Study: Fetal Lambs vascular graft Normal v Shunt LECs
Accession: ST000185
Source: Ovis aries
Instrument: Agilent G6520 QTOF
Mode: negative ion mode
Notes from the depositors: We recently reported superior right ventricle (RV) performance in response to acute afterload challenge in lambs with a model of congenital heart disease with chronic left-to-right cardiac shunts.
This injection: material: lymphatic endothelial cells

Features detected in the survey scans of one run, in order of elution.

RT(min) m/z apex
22.04 501.864 4.7e2
22.04 318.524 4.4e2
22.07 274.896 1.4e3
22.07 171.149 1.4e3
22.07 358.899 1.0e3
22.07 259.935 9.2e2
22.07 580.835 8.2e2
22.07 275.030 8.0e2
22.07 380.917 7.6e2
22.07 407.298 7.4e2
22.07 134.978 7.2e2
22.07 137.945 6.5e2
22.07 174.069 4.5e2
22.07 213.194 4.4e2
22.09 283.279 1.5e3
22.09 116.080 8.1e2
22.09 596.824 6.1e2
22.11 116.969 2.3e3
22.11 143.117 1.5e3
22.11 248.985 1.3e3
22.11 294.904 1.2e3
22.11 293.906 1.1e3
22.11 138.948 9.5e2
22.11 227.213 9.4e2
22.11 192.918 6.4e2
22.12 338.914 1.7e3
22.12 433.316 1.4e3
22.12 506.011 1.1e3
22.12 257.938 9.9e2
22.12 166.035 8.2e2
22.12 415.893 8.0e2
22.12 155.070 5.0e2
22.12 280.914 4.9e2
22.14 473.867 2.2e3
22.14 536.832 1.7e3
22.14 372.882 6.2e2
22.14 426.039 6.2e2
22.14 658.817 4.6e2
22.14 416.291 4.5e2
22.16 176.055 1.1e3
22.16 260.933 7.0e2
22.16 516.818 5.1e2
22.17 254.920 6.8e2
22.17 59.019 5.9e2
22.17 371.886 5.7e2
22.17 119.026 5.5e2
22.17 285.061 5.2e2
22.17 554.844 5.1e2
22.17 682.823 4.3e2
22.21 171.147 1.2e3
22.21 173.087 6.4e2
22.21 416.888 6.2e2
22.21 235.195 5.0e2
22.21 173.125 4.2e2
22.21 581.387 4.1e2
22.22 579.841 1.1e3
22.22 318.904 9.8e2
22.22 214.927 9.3e2
22.22 312.915 6.9e2
22.22 241.228 6.8e2
22.22 638.055 5.9e2
22.22 734.800 4.7e2
22.24 370.886 2.0e3
22.24 338.911 1.8e3
22.24 176.941 1.3e3
22.24 430.855 1.2e3
22.24 134.979 1.0e3
22.24 339.005 8.1e2
22.24 657.816 6.8e2
22.24 196.923 6.1e2
22.24 639.809 6.1e2
22.24 286.924 5.9e2
22.24 560.833 5.4e2
22.24 434.317 5.0e2
22.26 166.036 7.7e2
22.27 310.917 2.1e3
22.27 274.895 1.3e3
22.27 115.083 9.7e2
22.27 455.858 8.9e2
22.27 612.812 8.1e2
22.27 208.947 4.2e2
22.31 132.943 5.5e2
22.32 418.897 4.1e2
22.34 517.905 9.0e2
22.34 155.080 5.9e2
22.36 306.091 9.1e2
22.36 227.214 7.4e2
22.36 760.798 5.0e2
22.36 390.270 4.9e2
22.37 352.898 2.1e3
22.37 274.913 1.2e3
22.37 166.043 1.1e3
22.37 122.983 6.5e2
22.37 638.100 4.3e2
22.37 550.827 4.2e2
22.39 338.936 1.7e3
22.39 171.160 1.3e3
22.39 580.881 8.1e2
22.39 227.229 7.1e2
22.41 535.833 2.0e3
22.41 358.898 1.2e3
22.41 98.958 1.0e3
22.41 138.948 9.9e2
22.41 254.970 7.8e2
22.41 553.842 7.4e2
22.41 312.917 7.4e2
22.41 188.947 4.6e2
22.42 518.872 1.8e3
22.42 457.854 1.3e3
22.42 577.845 1.3e3
22.42 257.940 1.2e3
22.42 198.966 1.1e3
22.42 490.823 8.4e2
22.42 517.872 7.8e2
22.42 235.195 5.1e2
22.44 536.870 1.4e3
22.44 233.952 1.3e3
22.44 77.052 7.6e2
22.47 578.840 1.9e3
22.47 519.870 8.1e2
22.47 256.251 7.8e2
22.47 138.028 6.0e2
22.47 59.019 4.3e2
22.49 533.836 1.1e3
22.49 656.819 9.8e2
22.49 134.981 7.5e2
22.49 543.978 7.3e2
22.49 173.087 6.7e2
22.49 637.812 4.5e2
22.51 294.905 1.3e3
22.51 171.150 1.0e3
22.57 196.928 5.1e2
22.59 77.051 9.0e2
22.59 122.048 8.8e2
22.61 519.906 7.6e2
22.66 143.116 1.3e3
22.66 577.846 1.1e3
22.66 430.855 1.0e3
22.66 311.915 5.6e2
22.66 155.068 5.3e2
22.66 613.808 4.6e2
22.67 413.874 9.5e2
22.67 137.946 8.2e2
22.67 174.070 5.2e2
22.69 518.871 2.0e3
22.69 552.841 1.2e3
22.69 318.904 9.8e2
22.69 612.815 7.1e2
22.72 274.895 1.5e3
22.72 293.906 1.4e3
22.72 457.852 1.4e3
22.72 122.041 1.2e3
22.72 638.811 1.1e3
22.72 415.890 8.3e2
22.72 260.933 7.3e2
22.72 637.811 6.4e2
22.72 214.928 6.4e2
22.72 682.818 4.9e2
22.72 208.083 4.6e2
22.74 233.938 1.3e3
22.74 210.932 5.9e2
22.76 473.867 2.1e3
22.76 294.904 1.3e3
22.76 458.851 1.0e3
22.76 115.083 8.1e2
22.76 116.079 7.3e2
22.76 191.029 7.3e2
22.76 132.943 5.1e2
22.76 716.784 4.9e2
22.77 522.011 1.5e3
22.77 234.933 1.5e3
22.77 358.897 1.3e3
22.77 171.149 1.1e3
22.77 173.086 7.4e2
22.77 98.960 7.1e2
22.77 434.318 4.9e2
22.81 370.887 2.2e3
22.81 338.913 1.7e3
22.81 134.978 1.1e3
22.81 176.055 9.8e2
22.81 354.874 9.2e2
22.86 306.116 1.1e3
23.02 272.919 5.1e2
23.14 241.244 4.3e2
23.16 638.850 1.2e3
23.16 77.050 7.6e2
23.16 191.042 6.3e2
23.16 761.844 4.2e2
23.21 256.266 8.1e2
23.21 137.954 7.6e2
23.22 682.826 7.2e2
23.22 640.817 6.5e2
23.22 116.085 5.8e2
23.26 115.085 8.7e2
23.26 166.039 7.4e2
23.27 98.958 1.0e3
23.27 520.871 7.4e2
23.29 171.149 1.1e3
23.29 116.081 7.0e2
23.31 352.875 2.1e3
23.31 338.914 2.1e3
23.31 129.099 1.5e3
23.31 638.810 1.4e3
23.31 594.803 1.2e3
23.31 257.937 1.1e3
23.31 214.927 1.1e3
23.31 260.933 7.8e2
23.31 490.823 7.6e2
23.31 655.823 6.8e2
23.31 371.885 5.2e2
23.31 637.815 5.1e2
23.31 132.943 4.4e2
23.32 533.836 1.4e3
23.32 430.856 9.7e2
23.32 612.812 9.0e2
23.32 122.974 7.6e2
23.41 439.928 7.2e2
23.47 122.985 4.5e2
23.49 578.887 2.2e3
23.49 580.881 9.4e2
23.56 173.087 8.1e2
23.56 354.973 7.6e2
23.56 553.845 6.5e2
23.56 210.930 6.4e2
23.56 166.033 5.5e2
23.57 370.887 2.1e3
23.57 293.906 1.5e3
23.57 129.100 1.3e3
23.57 199.007 6.5e2
23.57 115.084 6.5e2
23.57 700.823 5.3e2
23.59 500.861 1.5e3
23.59 143.118 1.2e3
23.59 765.138 9.6e2
23.59 318.905 9.6e2
23.59 612.814 8.6e2
23.59 477.863 8.2e2
23.59 116.081 7.5e2
23.59 253.033 4.0e2
23.67 77.047 7.9e2
23.76 436.914 5.4e2
23.79 198.984 1.1e3
23.79 119.036 9.3e2
23.79 137.956 8.3e2
23.81 716.855 4.4e2
23.81 502.904 4.2e2
23.81 681.879 4.1e2
23.82 134.990 1.1e3
23.82 122.052 9.5e2
23.82 759.861 4.6e2
23.84 536.872 1.5e3
23.84 77.052 6.0e2
23.86 176.067 1.1e3
23.86 122.983 9.0e2
23.86 418.930 4.6e2
23.87 594.841 1.8e3
23.87 143.126 1.1e3
23.87 630.862 5.2e2
23.87 613.855 4.6e2
23.92 638.809 1.4e3
23.92 490.826 7.6e2
23.92 122.975 7.5e2
23.92 657.821 7.0e2
23.92 132.944 6.2e2
23.92 672.781 5.7e2
23.92 502.861 4.1e2
23.94 116.969 2.2e3
23.94 533.835 1.5e3
23.94 500.860 1.4e3
23.94 358.899 1.3e3
23.94 415.893 8.6e2
23.94 637.810 7.1e2
23.94 431.854 4.5e2
23.96 294.904 1.3e3
23.96 380.919 7.9e2
23.96 155.069 6.8e2
23.96 354.873 6.1e2
23.96 174.068 5.4e2
23.99 594.802 1.3e3
23.99 129.101 1.3e3
23.99 143.117 1.3e3
23.99 517.872 1.2e3
23.99 254.973 1.1e3
23.99 98.959 8.9e2
23.99 560.828 7.1e2
23.99 399.885 7.1e2
23.99 613.815 4.6e2
23.99 357.905 4.4e2
24.02 561.851 4.1e2
24.04 579.842 1.5e3
24.04 760.798 8.1e2
24.04 734.799 6.3e2
24.04 256.251 6.1e2
24.04 260.932 5.3e2
24.07 166.041 4.4e2
24.09 536.830 1.9e3
24.09 176.940 1.4e3
24.09 171.149 1.1e3
24.09 519.870 1.0e3
24.09 199.008 1.0e3
24.09 553.842 6.2e2
24.09 554.842 5.7e2
24.09 716.793 4.6e2
24.11 440.893 1.8e3
24.11 234.932 1.6e3
24.11 577.843 1.2e3
24.11 176.984 8.0e2
24.16 516.859 6.6e2
24.17 122.048 9.1e2
24.17 550.821 5.2e2
24.17 432.881 4.3e2
24.19 518.900 2.2e3
24.19 283.291 1.4e3
24.19 129.107 1.3e3
24.19 399.906 9.2e2
24.19 439.919 8.3e2
24.19 77.049 7.0e2
24.19 122.983 5.9e2
24.19 59.024 4.6e2
24.19 138.037 4.1e2
24.21 274.909 1.4e3
24.21 413.864 9.7e2
24.21 98.965 9.6e2
24.21 137.951 8.3e2
24.21 354.893 7.8e2
24.21 537.854 6.7e2
24.21 339.933 5.2e2
24.21 716.827 4.3e2
24.21 286.943 4.2e2
24.22 440.924 1.5e3
24.22 171.160 1.0e3
24.22 415.924 8.1e2
24.22 442.922 5.8e2
24.22 192.926 5.7e2
24.22 499.905 5.2e2
24.24 314.910 5.3e2
24.27 199.029 8.4e2
24.31 156.971 2.3e3
24.31 338.941 2.2e3
24.31 143.128 1.2e3
24.31 227.234 6.6e2
24.31 129.074 4.5e2
24.32 477.902 8.8e2
24.32 210.945 6.0e2
24.32 77.054 6.0e2
24.32 213.217 4.1e2
24.44 595.848 8.4e2
24.44 94.994 4.7e2
24.47 96.986 5.2e2
24.49 430.882 1.4e3
24.49 115.091 7.5e2
24.49 442.065 4.2e2
24.54 77.052 7.2e2
24.57 98.966 9.7e2
24.57 132.954 5.7e2
24.62 579.882 1.6e3
24.62 312.936 6.6e2
24.62 639.851 6.1e2
24.64 370.911 2.2e3
24.64 259.953 1.1e3
24.64 520.907 6.4e2
24.66 143.127 1.2e3
24.66 115.092 8.7e2
24.66 657.867 7.0e2
24.67 233.951 1.3e3
24.67 519.902 9.9e2
24.67 134.989 8.1e2
24.67 249.001 8.0e2
24.67 227.231 7.9e2
24.67 640.843 6.1e2
24.67 690.833 4.0e2
24.69 536.861 1.7e3
24.69 358.919 1.5e3
24.69 416.919 8.3e2
24.69 233.069 8.0e2
24.69 235.209 4.4e2
24.71 594.836 1.6e3
24.71 77.050 6.9e2
24.71 122.983 4.8e2
24.72 119.036 8.9e2
24.79 416.933 7.2e2
24.81 259.958 8.2e2
24.81 116.090 8.2e2
24.81 399.915 8.2e2
24.81 270.914 4.3e2
24.82 700.877 5.6e2
24.82 432.975 4.4e2
24.84 500.896 1.4e3
24.84 254.989 1.0e3
24.84 115.091 9.1e2
24.84 312.938 9.0e2
24.84 537.867 7.0e2
24.84 442.063 4.4e2
24.86 214.939 1.1e3
24.86 415.920 9.8e2
24.86 122.983 6.0e2
24.86 491.851 4.3e2
24.89 234.952 1.8e3
24.89 143.126 1.4e3
24.89 158.149 8.1e2
